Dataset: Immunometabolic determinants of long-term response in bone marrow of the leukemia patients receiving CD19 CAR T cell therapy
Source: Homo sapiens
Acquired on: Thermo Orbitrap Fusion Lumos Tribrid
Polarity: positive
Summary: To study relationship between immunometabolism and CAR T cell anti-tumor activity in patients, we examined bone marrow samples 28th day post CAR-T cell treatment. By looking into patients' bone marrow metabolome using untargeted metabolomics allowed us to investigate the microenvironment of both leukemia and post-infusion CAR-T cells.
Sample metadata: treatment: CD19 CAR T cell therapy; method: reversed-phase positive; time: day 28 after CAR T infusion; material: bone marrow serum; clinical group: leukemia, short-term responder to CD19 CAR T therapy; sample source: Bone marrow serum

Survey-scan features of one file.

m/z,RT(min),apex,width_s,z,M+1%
622.2655,10.30,2.7e6,5,1,44
679.9154,10.30,2.6e6,3,-,-
483.2486,10.30,2.5e6,5,-,-
547.2998,10.30,2.5e6,3,-,-
100.0143,10.30,2.3e6,3,-,-
836.4266,10.30,2.2e6,4,2,165
130.0872,10.30,2.0e6,4,-,-
130.0842,10.30,1.5e6,6,-,-
725.1893,10.30,1.5e6,7,-,-
939.5809,10.30,1.4e6,4,2,120
558.2964,10.30,1.4e6,5,-,-
1001.6554,10.30,1.3e6,3,-,-
819.4574,10.30,1.3e6,5,2,158
832.5827,10.30,1.1e6,12,-,-
1301.9013,10.30,1.1e6,3,-,-
337.1671,10.30,1.0e6,5,-,-
645.2461,10.30,1.0e6,6,-,-
744.5533,10.30,8.6e5,49,-,-
658.5105,10.30,7.3e5,4,-,-
178.2902,10.31,4.3e6,3,-,-
502.3295,10.31,4.2e6,6,-,-
100.0138,10.31,3.2e6,20,-,-
184.0734,10.31,3.2e6,7,-,-
339.5960,10.31,1.6e6,5,-,-
384.8420,10.31,1.1e6,5,3,89
692.4182,10.31,1.0e6,10,-,-
716.5225,10.31,9.3e5,26,-,-
652.4739,10.32,2.1e6,7,2,89
747.5339,10.32,1.8e6,8,2,56
341.0940,10.32,1.7e6,6,-,-
1043.7010,10.32,1.5e6,7,1,68
950.6994,10.32,1.0e6,4,-,-
122.0964,10.33,1.8e6,60,-,-
809.5863,10.33,1.8e6,20,1,79
290.6305,10.33,1.5e6,6,-,-
613.2350,10.33,1.0e6,6,-,-
766.5322,10.34,1.1e6,10,-,-
528.7839,10.35,2.4e6,3,2,71
999.6404,10.35,2.0e6,3,-,-
557.4134,10.35,1.6e6,7,-,-
512.5039,10.35,1.6e6,3,-,-
528.2838,10.35,1.1e6,4,-,-
462.2983,10.35,8.3e5,2,-,-
668.9216,10.35,7.9e5,4,-,-
557.2424,10.35,7.4e5,3,-,-
314.1409,10.35,7.0e5,5,-,-
227.2008,10.35,3.8e6,2,-,-
269.1168,10.35,3.0e6,3,2,31
339.2893,10.35,2.2e6,6,-,-
268.6178,10.35,2.0e6,3,-,-
537.2269,10.35,1.4e6,3,-,-
536.2285,10.35,1.3e6,2,-,-
355.2457,10.35,1.2e6,3,-,-
333.2637,10.35,1.2e6,2,-,-
551.8163,10.35,9.9e5,5,-,-
502.2909,10.35,9.6e5,2,-,-
722.5033,10.35,9.1e5,5,-,-
255.0839,10.36,2.9e6,3,-,-
113.0166,10.36,2.7e6,9,-,-
678.4779,10.36,1.4e6,3,1,46
557.9150,10.37,1.2e6,6,-,-
634.4521,10.37,1.1e6,3,-,-
352.3058,10.37,7.9e5,11,-,-
725.5211,10.38,1.1e6,6,2,94
590.4262,10.38,1.1e6,4,-,-
101.0115,10.38,9.8e5,10,-,-
551.3157,10.39,1.9e6,10,-,-
630.4606,10.39,1.6e6,7,2,74
906.6716,10.39,7.9e5,6,-,-
279.2319,10.39,7.6e5,7,-,-
579.2737,10.39,6.8e5,7,-,-
546.4002,10.40,1.2e6,4,-,-
321.2791,10.40,8.1e5,3,-,-
115.9640,10.41,4.0e6,9,-,-
123.0804,10.41,3.6e6,5,-,-
178.2880,10.41,3.1e6,3,-,-
122.0964,10.41,2.2e6,7,-,-
535.4000,10.41,1.5e6,9,2,51
502.3738,10.41,9.8e5,5,-,-
690.4745,10.41,8.8e5,6,-,-
384.3471,10.41,8.4e5,3,-,-
798.5665,10.41,7.0e5,7,-,-
526.3770,10.42,4.7e6,17,-,-
550.8153,10.42,2.3e6,10,-,-
550.3157,10.42,1.5e6,10,-,-
165.9909,10.42,1.5e6,98,-,-
166.9888,10.42,1.3e6,41,-,-
703.5080,10.42,1.1e6,8,2,117
113.0166,10.43,2.8e6,6,-,-
521.4197,10.43,2.5e6,3,-,-
292.8878,10.43,1.5e6,12,-,-
552.8312,10.43,8.9e5,12,-,-
776.5553,10.43,8.2e5,6,-,-
628.2957,10.43,7.0e5,11,-,-
228.2323,10.44,4.3e6,3,1,13
438.2978,10.44,2.4e6,4,1,22
208.0153,10.44,1.3e6,72,-,-
333.9141,10.44,8.5e5,22,-,-
311.6618,10.45,3.9e6,12,2,39
380.3006,10.45,1.2e6,3,-,-
112.5195,10.45,1.2e6,3,-,-
608.4475,10.47,1.3e6,9,2,83
681.4940,10.47,1.2e6,6,2,50
403.1363,10.47,1.1e6,6,-,-
553.3318,10.47,8.1e5,11,-,-
688.5205,10.47,7.2e5,3,-,-
637.4940,10.49,1.3e6,2,-,-
380.2428,10.49,8.2e5,7,-,-
115.9640,10.50,4.1e6,7,-,-
311.1626,10.50,3.2e6,10,-,-
113.0166,10.50,2.8e6,7,-,-
627.2949,10.50,1.5e6,17,-,-
463.2329,10.50,1.3e6,7,-,-
321.1661,10.50,8.4e5,3,-,-
693.4794,10.50,8.3e5,3,-,-
513.3873,10.50,8.1e5,5,-,-
626.2962,10.50,7.6e5,18,-,-
312.6626,10.50,7.4e5,4,-,-
178.2870,10.51,2.7e6,2,-,-
600.4683,10.51,1.5e6,5,-,-
320.1679,10.51,1.4e6,10,-,-
644.4945,10.51,1.0e6,4,-,-
755.0428,10.51,9.7e5,5,-,-
606.1846,10.52,1.1e6,7,-,-
659.9834,10.52,9.2e5,7,-,-
831.5717,10.52,6.8e5,3,-,-
101.5087,10.53,2.8e6,63,-,-
178.2899,10.53,2.1e6,5,-,-
607.1836,10.53,1.3e6,10,1,40
586.4339,10.53,1.1e6,9,-,-
209.0129,10.53,7.7e5,43,-,-
527.3799,10.53,6.9e5,15,-,-
478.3291,10.53,7.4e5,21,-,-
556.4417,10.54,1.6e6,5,1,30
659.4815,10.54,8.4e5,8,-,-
190.9988,10.55,5.3e6,3,-,-
123.0804,10.55,3.9e6,9,-,-
228.2324,10.55,3.7e6,3,-,-
222.1146,10.55,2.9e6,2,-,-
441.7720,10.55,2.8e6,3,-,-
331.2130,10.55,2.6e6,2,-,-
190.0009,10.55,2.2e6,3,-,-
440.2563,10.55,1.9e6,2,2,58
512.4155,10.55,1.8e6,5,1,42
211.2057,10.55,1.7e6,3,-,-
285.2426,10.55,1.5e6,3,-,-
424.3636,10.55,1.4e6,5,-,-
191.9964,10.55,9.9e5,2,-,-
571.3707,10.55,8.5e5,2,-,-
560.3785,10.55,8.0e5,5,-,-
323.1468,10.55,8.0e5,7,-,-
470.2313,10.55,7.4e5,3,2,84
548.3360,10.55,7.3e5,5,-,-
221.6159,10.56,5.2e6,3,-,-
331.7122,10.56,4.5e6,2,-,-
442.2718,10.56,3.6e6,3,2,64
466.5344,10.56,2.2e6,2,-,-
540.5350,10.56,1.8e6,2,-,-
468.3894,10.56,1.6e6,5,-,-
465.3573,10.56,1.5e6,10,-,-
549.1282,10.56,1.4e6,2,-,-
439.7565,10.56,1.4e6,3,-,-
508.1012,10.56,1.3e6,2,-,-
429.3367,10.56,6.9e5,7,-,-
828.5533,10.56,6.8e5,3,-,-
394.3164,10.57,7.9e5,11,-,-
763.5237,10.57,7.1e5,6,-,-
178.2896,10.58,2.8e6,3,-,-
464.3134,10.59,1.0e6,5,-,-
123.0804,10.60,4.3e6,4,-,-
122.0964,10.60,3.0e6,11,-,-
146.9803,10.60,2.8e6,29,-,-
334.9120,10.60,1.8e6,20,-,-
293.8855,10.60,1.2e6,33,-,-
100.5132,10.61,2.8e6,5,-,-
167.9864,10.61,6.9e5,27,-,-
178.2866,10.62,2.0e6,2,-,-
360.1496,10.62,1.7e6,2,-,-
508.3397,10.62,1.5e6,10,-,-
359.1516,10.62,1.2e6,3,-,-
679.4488,10.62,7.2e5,10,-,-
501.3942,10.63,1.6e6,3,-,-
576.3230,10.63,1.2e6,2,-,-
575.3247,10.63,1.1e6,3,-,-
768.0249,10.63,7.2e5,5,-,-
704.4914,10.63,7.0e5,3,-,-
419.3152,10.64,8.3e5,4,-,-
615.4555,10.64,6.9e5,3,-,-
758.5167,10.65,6.7e5,5,-,-
123.0804,10.67,4.1e6,3,-,-
336.3261,10.67,7.7e5,2,-,-
380.3372,10.68,1.1e6,6,-,-
363.3108,10.68,8.9e5,5,-,-
484.3997,10.68,7.1e5,15,-,-
319.2844,10.69,4.4e6,2,-,-
336.3110,10.69,3.1e6,3,-,-
463.1308,10.69,2.3e6,2,-,-
371.1012,10.69,2.1e6,2,-,-
341.2663,10.69,2.0e6,2,-,-
223.0639,10.69,1.9e6,2,-,-
